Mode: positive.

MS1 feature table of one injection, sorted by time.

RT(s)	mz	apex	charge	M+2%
761	834.426	5.9e1	-	-
762	645.416	1.5e2	1	-
762	659.395	7.9e1	-	-
762	561.370	7.0e1	-	-
762	882.416	6.2e1	-	-
762	567.300	6.1e1	-	-
762	898.418	5.7e1	-	-
762	469.269	1.1e2	-	-
762	547.356	1.0e2	-	-
762	627.425	1.0e2	-	-
762	881.423	9.0e1	-	-
762	875.442	8.7e1	-	-
762	503.335	7.7e1	-	-
762	384.154	6.8e1	-	-
762	177.051	6.6e1	-	-
762	1007.541	6.5e1	-	-
762	483.248	5.4e1	-	-
763	623.413	1.2e2	-	-
763	870.530	7.7e1	-	-
763	582.407	6.9e1	-	-
763	930.495	6.0e1	-	-
763	862.484	7.7e1	-	-
763	767.448	6.8e1	-	-
763	408.259	5.8e1	-	-
764	511.722	1.2e2	1	-
764	609.446	7.0e1	-	-
764	747.351	6.9e1	-	-
764	740.427	6.7e1	-	-
764	811.344	6.6e1	-	-
764	901.384	6.2e1	-	-
764	1005.523	5.9e1	-	-
764	916.495	7.2e1	-	-
764	439.196	6.0e1	-	-
765	830.462	1.9e2	-	-
765	803.474	1.6e2	-	-
765	409.263	1.5e2	-	-
765	786.469	1.1e2	-	-
765	520.728	1.1e2	-	-
765	432.194	1.0e2	2	-
765	665.382	7.4e1	-	-
765	876.441	6.2e1	-	-
765	838.500	1.4e2	-	-
765	862.466	9.0e1	-	-
765	860.448	8.5e1	-	-
765	285.165	6.1e1	-	-
765	611.395	5.7e1	-	-
766	896.524	8.2e1	-	-
766	609.438	6.9e1	-	-
766	688.400	6.4e1	-	-
766	408.183	1.3e2	-	-
766	879.440	1.1e2	-	-
766	882.472	9.5e1	-	-
766	626.437	8.1e1	-	-
766	687.260	7.7e1	-	-
766	582.415	7.4e1	-	-
766	690.280	6.8e1	-	-
766	646.415	6.7e1	-	-
766	930.487	6.1e1	-	-
767	731.384	2.0e2	-	-
767	1024.546	7.6e1	-	-
767	1023.530	1.3e2	-	-
767	641.287	9.7e1	-	-
767	740.443	8.4e1	-	-
767	788.483	8.3e1	-	-
767	841.518	8.1e1	-	-
767	918.443	8.1e1	-	-
767	690.412	6.5e1	-	-
767	635.324	5.9e1	-	-
767	671.400	5.6e1	-	-
767	559.350	5.4e1	-	-
768	656.275	1.2e2	-	-
768	368.150	1.0e2	2	-
768	903.382	7.6e1	-	-
768	427.195	6.5e1	-	-
768	583.406	6.2e1	-	-
768	746.331	5.4e1	-	-
768	707.274	5.3e1	-	-
768	503.328	1.4e2	-	-
768	643.394	1.4e2	-	-
768	671.259	1.3e2	-	-
768	854.491	1.3e2	-	-
768	501.324	1.2e2	-	-
768	461.316	9.4e1	-	-
768	886.526	8.5e1	-	-
768	735.308	8.1e1	-	-
768	409.182	7.6e1	-	-
768	814.914	7.1e1	-	-
768	917.959	6.4e1	-	-
769	793.449	1.5e2	-	-
769	723.425	1.2e2	-	-
769	853.414	1.1e2	-	-
769	769.467	1.1e2	-	-
769	898.545	9.7e1	-	-
769	607.418	8.8e1	-	-
769	747.377	2.2e2	1	-
769	867.414	2.2e2	-	-
769	845.450	1.8e2	1	-
769	814.437	1.7e2	-	-
769	527.347	1.7e2	-	-
769	821.421	1.7e2	2	-
769	623.407	1.4e2	-	-
769	772.371	1.4e2	2	-
769	869.400	1.3e2	-	-
769	909.461	1.2e2	-	-
769	858.515	1.1e2	-	-
769	511.325	9.7e1	-	-
769	721.394	9.5e1	-	-
769	377.148	8.6e1	2	-
769	627.426	8.4e1	-	-
769	895.536	8.4e1	-	-
769	900.541	7.6e1	-	-
769	416.685	7.3e1	-	-
769	633.399	7.0e1	-	-
769	913.540	6.8e1	-	-
769	369.146	6.6e1	-	-
769	705.257	6.6e1	-	-
769	832.908	5.9e1	-	-
770	819.462	1.9e2	-	-
770	773.393	1.8e2	1	-
770	376.149	1.6e2	2	-
770	763.360	1.5e2	1	-
770	879.455	1.3e2	-	-
770	647.377	1.2e2	-	-
770	631.397	1.2e2	-	-
770	751.309	1.2e2	-	-
770	1018.571	1.1e2	-	-
770	802.458	1.1e2	-	-
770	426.185	1.1e2	-	-
770	461.310	1.1e2	-	-
770	813.912	1.0e2	-	-
770	619.339	9.7e1	-	-
770	509.196	9.2e1	-	-
770	865.403	8.9e1	-	-
770	766.357	8.5e1	-	-
770	812.910	8.5e1	-	-
770	600.410	8.3e1	-	-
770	780.364	8.3e1	-	-
770	839.514	8.2e1	-	-
770	864.443	7.8e1	-	-
770	811.493	7.8e1	-	-
770	841.532	7.4e1	-	-
770	485.315	6.7e1	-	-
770	730.348	6.2e1	-	-
770	500.336	1.5e2	-	-
770	739.413	1.4e2	-	-
770	740.431	1.3e2	-	-
770	447.263	1.3e2	-	-
770	825.496	1.3e2	-	-
770	663.371	1.3e2	1	-
770	695.379	1.2e2	-	-
770	769.323	1.1e2	-	-
770	895.401	1.0e2	-	-
770	881.436	9.9e1	-	-
770	534.340	9.1e1	-	-
770	865.423	8.5e1	-	-
770	483.247	7.9e1	-	-
770	503.213	6.9e1	-	-
770	923.455	6.5e1	-	-
770	708.393	6.5e1	-	-
770	773.881	6.5e1	-	-
770	907.938	6.2e1	1	-
771	625.428	2.0e2	-	-
771	911.526	1.7e2	1	-
771	777.447	1.5e2	-	-
771	435.263	1.5e2	-	-
771	781.351	1.3e2	-	-
771	557.372	1.3e2	-	-
771	751.315	1.2e2	-	-
771	779.375	1.1e2	-	-
771	916.465	1.1e2	-	-
771	575.383	9.6e1	-	-
771	783.328	7.7e1	-	-
771	653.353	6.2e1	-	-
771	803.465	2.3e2	-	-
771	873.523	1.5e2	-	-
771	545.364	1.4e2	-	-
771	912.542	1.3e2	-	-
771	662.389	1.2e2	-	-
771	657.442	1.0e2	1	-
771	931.518	9.3e1	-	-
771	626.440	7.6e1	-	-
771	925.446	7.2e1	-	-
771	797.438	6.5e1	-	-
771	719.412	6.3e1	-	-
771	528.234	6.1e1	-	-
771	384.150	5.9e1	-	-
771	426.684	5.3e1	-	-
772	857.528	1.9e2	-	-
772	840.514	1.7e2	1	-
772	844.468	1.6e2	-	-
772	917.438	1.3e2	-	-
772	687.400	1.3e2	1	-
772	794.453	1.0e2	-	-
772	706.409	1.0e2	-	-
772	527.235	8.4e1	-	-
772	635.334	7.6e1	-	-
772	830.917	7.5e1	1	-
772	177.051	6.9e1	-	-
772	687.270	6.5e1	-	-
772	717.406	5.7e1	-	-
